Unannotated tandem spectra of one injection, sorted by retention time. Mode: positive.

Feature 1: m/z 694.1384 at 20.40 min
80.946;3
291.051;43
351.040;10
412.873;2
506.045;70
506.134;24
600.101;50
600.411;24
694.144;100

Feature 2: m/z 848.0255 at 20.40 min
411.946;63
412.033;14
439.005;12
452.963;40
563.949;24
655.961;9
686.187;5
808.000;100

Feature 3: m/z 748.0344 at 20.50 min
175.977;17
210.914;8
227.925;24
258.989;26
299.926;5
339.939;25
439.982;3
441.989;5
449.939;6
561.925;3
577.483;3
655.956;2
675.987;27
693.988;100

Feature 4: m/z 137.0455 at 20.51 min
78.054;3
119.031;21
120.079;15
137.049;100

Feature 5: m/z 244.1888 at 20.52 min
71.082;100
95.085;61
97.063;43
180.169;35
229.115;29

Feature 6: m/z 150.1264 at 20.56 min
58.630;7
67.056;17
73.195;13
132.090;3
150.126;100

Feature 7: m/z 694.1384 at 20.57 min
244.112;10
320.980;2
412.027;28
412.997;4
488.031;4
506.062;85
507.063;2
600.092;100
694.135;82

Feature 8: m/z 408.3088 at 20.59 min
67.001;13
81.015;100
143.035;17
178.123;85
250.177;43
346.225;5
362.291;42

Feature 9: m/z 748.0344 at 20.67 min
153.986;5
368.967;3
387.996;11
419.987;6
429.950;14
615.981;3
675.974;24
676.969;25
693.984;100

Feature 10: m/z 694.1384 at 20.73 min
311.150;6
506.051;13
549.488;2
600.097;73
619.527;4
673.620;2
694.140;100

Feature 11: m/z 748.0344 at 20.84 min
164.950;31
228.925;13
234.958;15
470.936;42
675.978;70
693.977;100

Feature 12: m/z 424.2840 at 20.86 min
89.056;100
151.553;12
196.692;8
351.283;5
358.527;11

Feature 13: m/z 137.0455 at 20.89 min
79.051;24
82.064;33
137.043;100

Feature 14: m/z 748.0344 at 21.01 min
235.969;10
256.965;13
408.170;2
449.953;5
581.971;25
588.610;2
675.957;8
693.988;100
716.413;20
748.042;35

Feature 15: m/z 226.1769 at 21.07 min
139.144;87
184.961;100

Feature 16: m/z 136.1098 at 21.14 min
119.033;8
121.083;10
136.109;100

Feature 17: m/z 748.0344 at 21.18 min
208.914;28
317.935;46
389.959;30
561.964;28
581.996;10
582.842;5
675.952;47
693.887;25
693.988;100
707.497;7
748.024;79

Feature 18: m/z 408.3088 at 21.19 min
56.082;5
57.070;76
67.001;49
81.019;6
89.058;44
178.120;100
178.195;6
192.135;76
288.693;17

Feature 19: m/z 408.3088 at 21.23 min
81.019;100
94.027;28
133.078;78
150.092;38
164.097;9

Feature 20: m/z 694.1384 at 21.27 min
166.063;16
227.027;14
366.034;23
366.088;9
412.011;9
506.050;77
524.064;3
600.096;96
694.133;100

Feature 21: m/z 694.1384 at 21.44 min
182.982;14
480.653;9
506.058;41
507.056;6
600.094;100
601.085;5
694.141;36

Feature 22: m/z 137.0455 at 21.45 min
105.055;17
105.110;2
137.042;100

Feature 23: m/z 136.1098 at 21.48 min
95.088;14
136.110;100

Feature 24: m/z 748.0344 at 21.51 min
95.008;7
227.924;6
429.939;3
561.958;12
562.987;4
655.949;11
675.979;22
693.987;100
695.095;3
748.036;45

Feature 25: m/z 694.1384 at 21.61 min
214.043;15
336.958;2
461.294;5
506.052;100
506.215;2
600.098;63
601.083;8
694.141;72

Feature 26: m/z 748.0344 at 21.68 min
60.900;4
196.984;28
442.006;33
480.022;15
561.956;10
563.938;19
675.951;33
693.995;100
694.180;2
748.025;22

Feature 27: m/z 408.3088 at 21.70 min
81.019;100
94.020;38
143.026;21
164.099;40
250.172;40
349.343;3

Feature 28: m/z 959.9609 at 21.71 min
266.163;100
373.487;5
482.738;5
764.062;5

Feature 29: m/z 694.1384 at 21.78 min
243.098;13
257.006;8
353.181;3
413.033;2
506.056;48
507.066;14
524.060;9
600.097;100
600.922;12
601.094;14
694.139;47

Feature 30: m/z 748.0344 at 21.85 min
327.973;13
357.184;9
357.237;32
480.021;25
581.952;9
616.009;17
675.955;22
693.989;100

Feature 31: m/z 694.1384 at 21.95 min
256.999;24
506.057;49
600.090;77
694.144;100

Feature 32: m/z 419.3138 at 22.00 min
69.067;11
85.099;27
149.021;100

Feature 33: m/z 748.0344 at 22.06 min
99.038;25
175.981;30
236.959;23
328.966;34
348.961;6
391.922;21
408.977;4
523.940;21
583.967;7
589.322;26
653.966;11
675.959;27
693.979;100
748.032;89

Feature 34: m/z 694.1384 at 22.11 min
412.001;77
453.184;19
506.057;46
524.066;10
535.361;27
561.642;6
600.091;100
694.142;98

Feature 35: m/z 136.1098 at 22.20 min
67.054;21
136.112;100

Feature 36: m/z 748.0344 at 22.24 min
55.055;32
310.276;26
354.986;23
397.738;3
460.989;53
472.945;13
542.481;4
543.945;23
675.961;11
693.986;100
695.305;19
700.554;4
716.419;22
748.032;95

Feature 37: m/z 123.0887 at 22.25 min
96.045;100

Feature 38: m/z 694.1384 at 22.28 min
138.006;16
214.032;13
430.011;12
506.050;67
600.096;100
601.086;3
694.135;42

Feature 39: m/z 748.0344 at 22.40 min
110.101;35
142.953;20
245.939;47
286.151;67
449.946;10
469.944;31
561.945;21
563.958;48
675.967;24
683.440;22
694.000;100
741.518;37
741.588;12
748.028;84

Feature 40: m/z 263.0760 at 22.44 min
130.077;64
143.030;100
143.119;4
246.027;22

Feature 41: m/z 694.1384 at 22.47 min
82.942;12
238.092;3
371.157;4
412.015;14
445.067;9
506.057;8
600.089;100
694.141;26

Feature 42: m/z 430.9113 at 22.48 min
64.977;76
147.099;46
151.056;11
158.963;100
177.168;50

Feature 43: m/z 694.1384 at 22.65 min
197.072;21
197.150;2
412.025;20
413.000;4
506.054;49
506.767;7
507.069;4
524.041;23
524.160;3
600.107;42
601.098;22
694.142;100

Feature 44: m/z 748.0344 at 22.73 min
182.965;4
212.913;24
234.956;3
236.958;19
260.753;2
340.898;10
347.975;2
460.888;18
561.971;4
627.987;5
675.959;8
693.984;100
748.025;37

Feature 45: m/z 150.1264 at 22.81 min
114.087;16
134.092;7
135.104;19
150.128;100

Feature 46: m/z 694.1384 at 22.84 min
303.070;48
507.058;11
524.067;12
600.102;100
601.082;9
694.134;63

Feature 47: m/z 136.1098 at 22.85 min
119.033;11
134.094;6
136.112;100

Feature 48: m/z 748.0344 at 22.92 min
55.059;100
328.959;22
353.127;16
362.033;30
370.977;13
449.946;11
521.963;16
543.955;26
563.960;49
581.972;36
645.367;6
655.958;9
675.974;22
693.982;96

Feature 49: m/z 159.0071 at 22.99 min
64.927;100
64.980;76

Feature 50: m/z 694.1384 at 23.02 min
365.289;19
492.838;3
506.060;100
507.040;20
600.087;83
678.172;7
694.132;93

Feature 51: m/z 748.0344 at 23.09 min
161.023;9
218.982;4
439.983;16
461.004;10
543.944;5
583.948;4
592.015;17
655.953;29
675.957;3
694.009;100

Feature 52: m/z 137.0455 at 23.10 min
119.848;100

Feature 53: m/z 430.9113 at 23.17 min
158.961;19
311.284;100
311.379;10

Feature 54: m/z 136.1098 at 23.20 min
94.066;6
119.030;4
121.088;17
136.111;100

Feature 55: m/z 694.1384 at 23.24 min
269.158;7
335.979;3
369.051;5
506.053;73
600.090;69
694.133;100

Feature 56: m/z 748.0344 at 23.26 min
63.000;3
227.915;5
246.994;4
312.197;19
329.967;12
461.999;9
501.933;12
523.955;18
561.952;19
564.953;2
655.943;6
693.987;100
748.026;25

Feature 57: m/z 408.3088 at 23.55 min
81.017;36
94.030;80
95.036;100
289.154;17
398.185;8

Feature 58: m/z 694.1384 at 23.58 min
59.046;7
59.066;2
191.131;12
351.044;18
412.014;7
506.046;56
600.100;100

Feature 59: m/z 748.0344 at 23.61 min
225.923;13
238.971;4
297.929;13
317.924;9
429.931;3
431.931;4
450.121;2
453.527;2
537.317;5
543.966;2
561.967;2
569.340;4
675.985;13
693.990;100

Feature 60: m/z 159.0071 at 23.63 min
64.980;100
65.767;3

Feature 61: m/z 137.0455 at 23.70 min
136.104;10
137.046;100
137.107;32

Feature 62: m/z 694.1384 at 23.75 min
182.076;13
302.888;6
413.001;3
506.065;100
507.055;8
600.085;9

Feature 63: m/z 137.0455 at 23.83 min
55.053;18
94.037;19
137.043;100

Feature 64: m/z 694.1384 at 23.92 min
274.226;5
320.966;8
506.051;39
600.106;100
601.107;22
694.135;100

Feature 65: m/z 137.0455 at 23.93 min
119.030;13
122.090;4
137.046;100

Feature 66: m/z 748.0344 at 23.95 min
85.099;13
95.985;27
195.961;18
219.175;5
409.189;10
429.947;23
449.960;12
523.939;15
541.955;7
561.936;28
563.946;33
675.957;18
693.989;100
748.025;80

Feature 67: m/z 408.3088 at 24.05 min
81.015;100
95.032;11
136.065;14
178.120;19
250.179;51
355.225;12
381.133;14

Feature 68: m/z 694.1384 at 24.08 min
122.013;27
181.003;5
280.960;2
293.018;2
411.999;20
506.063;63
557.237;11
600.100;100
694.147;34

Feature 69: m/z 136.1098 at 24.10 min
67.051;1
121.088;14
136.110;100

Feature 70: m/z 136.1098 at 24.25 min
80.061;17
80.110;2
136.112;100

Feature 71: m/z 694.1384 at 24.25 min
384.858;2
412.001;8
506.051;69
508.691;2
524.051;5
600.095;83
601.123;10
694.140;100

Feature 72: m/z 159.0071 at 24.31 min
64.973;100

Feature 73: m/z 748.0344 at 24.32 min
215.965;11
230.929;7
237.961;19
299.923;4
503.993;14
581.950;8
583.555;10
633.359;54
634.189;4
675.999;8
693.984;100
748.040;52

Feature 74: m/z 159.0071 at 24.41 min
64.975;100

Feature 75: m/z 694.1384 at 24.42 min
291.994;24
482.491;4
506.070;19
524.070;4
600.095;62
694.135;100

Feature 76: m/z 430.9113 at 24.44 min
64.978;100
158.964;13
182.034;96

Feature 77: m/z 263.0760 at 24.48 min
143.033;100
177.348;5
194.612;5

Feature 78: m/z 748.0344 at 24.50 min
109.101;12
111.971;18
357.959;11
433.975;19
482.991;2
543.967;4
675.988;8
693.985;100
694.325;11
748.030;99

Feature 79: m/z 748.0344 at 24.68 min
88.103;3
230.869;14
309.958;36
320.912;27
561.975;28
648.218;6
675.971;59
676.106;3
693.991;100
730.425;12
748.033;31

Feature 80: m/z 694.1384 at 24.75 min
183.877;8
213.029;33
214.048;48
256.995;40
260.987;22
275.192;21
412.010;19
472.098;9
506.049;100
507.056;8
524.063;11
600.098;99
600.237;8
601.090;19

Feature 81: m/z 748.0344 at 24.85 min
104.141;7
235.972;11
258.977;11
283.255;31
328.961;13
429.934;14
521.949;11
579.982;4
635.939;23
655.972;53
675.992;90
694.002;83
730.446;17
748.036;100

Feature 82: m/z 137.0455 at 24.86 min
77.038;77
94.042;100
137.044;29

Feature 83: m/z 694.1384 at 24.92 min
186.036;10
255.231;12
412.988;19
506.059;29
508.016;2
524.015;8
600.102;100
600.269;4
694.134;93

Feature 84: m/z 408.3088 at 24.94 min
81.016;24
109.041;13
133.086;100
195.123;11
250.166;39
362.278;39
408.311;34

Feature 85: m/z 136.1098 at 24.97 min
121.088;23
136.109;100

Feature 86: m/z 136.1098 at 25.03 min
121.088;1
131.018;1
136.112;100

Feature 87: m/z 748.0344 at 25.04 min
80.946;10
167.136;34
227.007;6
297.923;26
322.941;3
452.926;4
460.001;17
469.958;3
540.547;2
675.977;9
693.501;5
693.993;100
729.408;10

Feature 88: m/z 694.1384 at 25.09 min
335.971;5
364.292;11
412.070;14
506.061;100
524.067;21
600.088;88
694.145;84

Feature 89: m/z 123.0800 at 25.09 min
56.363;100

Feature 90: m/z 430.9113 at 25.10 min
57.733;5
64.974;100
104.209;5
158.956;40

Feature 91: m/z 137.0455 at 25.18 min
114.028;1
137.046;100

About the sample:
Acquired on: 6530A Q-TOF LC/MS
Preparation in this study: Standards analysed by LC-MS/MS on an Agilent 6530A Q-TOF with collision energies of 10, 20 and 30 eV.
Run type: standard
Study: Schizokinen and its analogues - MS2 - molecular networking
Keywords: Schizokinen derivatives MS2
